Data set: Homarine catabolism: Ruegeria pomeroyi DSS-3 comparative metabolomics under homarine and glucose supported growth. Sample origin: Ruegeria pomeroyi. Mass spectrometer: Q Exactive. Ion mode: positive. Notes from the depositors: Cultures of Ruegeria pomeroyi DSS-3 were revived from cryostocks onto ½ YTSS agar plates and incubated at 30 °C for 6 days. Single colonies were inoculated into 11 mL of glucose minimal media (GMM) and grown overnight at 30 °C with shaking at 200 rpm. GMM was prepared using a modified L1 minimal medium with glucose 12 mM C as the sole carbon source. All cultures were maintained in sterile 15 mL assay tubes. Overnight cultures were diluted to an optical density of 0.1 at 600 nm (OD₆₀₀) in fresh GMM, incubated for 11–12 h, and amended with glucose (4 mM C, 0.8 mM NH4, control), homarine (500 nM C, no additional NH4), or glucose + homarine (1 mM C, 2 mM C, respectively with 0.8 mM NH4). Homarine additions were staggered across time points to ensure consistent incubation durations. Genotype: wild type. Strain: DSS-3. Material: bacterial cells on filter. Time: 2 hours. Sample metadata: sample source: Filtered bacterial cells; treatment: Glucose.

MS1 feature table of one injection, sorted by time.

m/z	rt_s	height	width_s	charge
156.0769	8	5.5e4	7	-
162.0762	8	5.2e4	7	-
163.0979	8	5.2e4	5	-
260.1508	8	5.1e4	6	-
198.1238	8	5.0e4	6	-
169.1084	8	4.8e4	5	-
153.0659	8	4.7e4	4	-
332.2797	8	4.7e4	7	-
155.0928	8	4.2e4	6	-
154.0863	8	3.7e4	7	-
145.0608	8	3.5e4	4	-
144.0655	8	3.4e4	4	-
245.0956	8	3.2e4	12	-
144.1133	8	3.2e4	6	-
135.0666	8	3.1e4	6	-
82.0658	8	2.9e4	6	-
169.0722	8	2.8e4	9	-
123.0668	8	2.6e4	7	-
372.3472	8	2.3e4	9	-
102.0667	9	1.7e5	15	-
85.0767	9	1.6e5	7	-
88.0511	9	1.5e5	7	-
160.0970	9	5.1e4	7	-
76.0764	9	4.3e4	12	-
195.0880	9	4.2e4	26	-
122.0603	9	2.5e4	49	-
130.0613	10	1.0e5	12	-
257.1532	10	7.6e4	25	-
352.2597	10	3.4e4	10	-
270.1482	10	3.4e4	20	-
533.3505	10	1.9e4	18	-
709.5147	11	1.6e4	60	-
129.0660	12	1.8e5	37	1
520.3555	12	1.4e5	20	1
296.0453	12	6.0e4	35	-
297.1921	12	2.9e4	15	-
462.1465	12	2.4e4	25	-
115.0950	12	1.7e4	6	-
99.0670	12	1.6e4	11	-
180.1092	12	1.6e4	16	-
285.2003	13	6.9e4	30	-
358.2337	13	3.8e4	26	-
117.1138	13	3.2e4	13	-
309.0409	13	1.7e4	44	-
610.1839	13	1.7e4	50	-
136.0217	14	1.4e5	29	1
371.3269	14	2.2e4	34	-
60.0582	15	6.1e4	11	-
91.0508	16	1.6e5	65	-
134.0966	16	2.4e4	61	-
275.1172	16	2.1e4	15	-
428.2757	17	4.7e4	38	-
708.5114	17	4.1e4	40	-
81.0535	17	3.2e4	21	-
152.0474	18	3.6e4	62	-
66.0346	18	3.4e4	65	-
192.1748	19	2.2e4	60	-
133.0633	19	2.1e4	10	-
94.0657	20	1.8e5	15	-
273.2537	20	3.7e4	38	-
112.1124	20	2.0e4	61	-
136.0758	21	6.9e4	60	-
286.2125	21	4.2e4	34	-
78.9563	21	2.6e4	61	-
196.0805	21	1.6e4	19	-
60.0582	22	6.6e4	7	-
154.1227	22	1.7e4	61	-
144.9275	23	7.0e4	55	-
399.3945	23	1.6e4	37	-
70.0659	24	1.4e5	69	-
94.0657	25	1.6e5	28	-
88.1127	25	3.0e4	63	-
133.0632	25	2.4e4	7	-
184.8890	25	2.1e4	39	-
160.9015	25	1.6e4	47	-
121.0889	28	1.6e4	61	-
128.9537	29	1.7e5	59	-
67.0424	30	3.2e4	62	-
133.0635	31	2.8e4	9	-
132.0558	31	1.6e4	16	-
164.0669	32	3.4e4	59	-
89.1079	34	3.6e4	59	-
148.1121	34	3.4e4	62	-
537.1661	35	2.7e4	61	-
127.0730	36	4.7e4	34	-
149.1173	36	1.7e4	58	-
164.1071	38	1.7e4	60	-
114.0917	41	1.8e5	34	-
151.1312	41	3.2e4	63	-
193.1588	42	2.0e4	52	-
180.1595	44	4.9e4	65	-
400.2442	44	2.0e4	37	-
212.0329	45	2.1e4	50	-
164.1365	45	2.0e4	55	-
332.1856	45	1.7e4	57	-
243.2068	46	2.5e4	53	-
107.0859	47	1.6e4	56	-
211.1694	48	1.9e4	39	-
228.2323	49	2.2e4	59	-
311.2329	49	1.8e4	32	-
